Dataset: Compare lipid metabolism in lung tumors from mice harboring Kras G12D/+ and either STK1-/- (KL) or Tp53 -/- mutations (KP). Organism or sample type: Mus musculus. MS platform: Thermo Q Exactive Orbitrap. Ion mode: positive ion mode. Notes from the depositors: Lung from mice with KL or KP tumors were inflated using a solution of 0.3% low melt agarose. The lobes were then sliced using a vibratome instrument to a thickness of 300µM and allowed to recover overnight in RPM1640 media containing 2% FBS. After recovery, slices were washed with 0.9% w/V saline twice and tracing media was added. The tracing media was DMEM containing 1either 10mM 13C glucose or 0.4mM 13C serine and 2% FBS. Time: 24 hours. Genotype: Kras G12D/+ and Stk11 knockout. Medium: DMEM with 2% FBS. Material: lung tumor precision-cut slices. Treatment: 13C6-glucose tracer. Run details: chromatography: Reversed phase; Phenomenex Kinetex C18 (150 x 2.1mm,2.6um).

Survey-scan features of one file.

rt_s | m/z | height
678 | 972.791 | 1.0e6
678 | 856.774 | 8.1e5
678 | 750.604 | 7.7e5
679 | 828.553 | 4.5e6
679 | 933.867 | 9.5e5
679 | 789.574 | 3.5e6
679 | 705.565 | 3.1e6
679 | 785.560 | 2.1e6
679 | 786.564 | 1.9e6
679 | 700.549 | 1.8e6
679 | 686.475 | 1.7e6
679 | 698.541 | 1.4e6
679 | 531.462 | 1.3e6
679 | 727.575 | 1.2e6
679 | 844.614 | 1.1e6
679 | 826.558 | 9.0e5
679 | 800.519 | 8.6e5
680 | 823.547 | 4.4e6
680 | 846.594 | 3.4e6
680 | 704.562 | 2.2e6
680 | 843.583 | 1.8e6
680 | 699.546 | 1.5e6
680 | 649.401 | 1.2e6
680 | 1723.100 | 1.1e6
680 | 928.832 | 1.0e6
680 | 760.201 | 8.4e5
680 | 765.537 | 8.0e5
680 | 753.615 | 8.0e5
680 | 766.538 | 1.8e6
680 | 709.578 | 1.6e6
680 | 1699.100 | 1.0e6
680 | 756.624 | 8.4e5
680 | 520.508 | 8.1e5
681 | 608.551 | 2.7e6
681 | 1434.052 | 1.1e6
681 | 1026.692 | 7.6e5
681 | 775.570 | 7.6e5
681 | 849.586 | 6.6e5
681 | 765.574 | 6.4e6
681 | 819.584 | 5.2e6
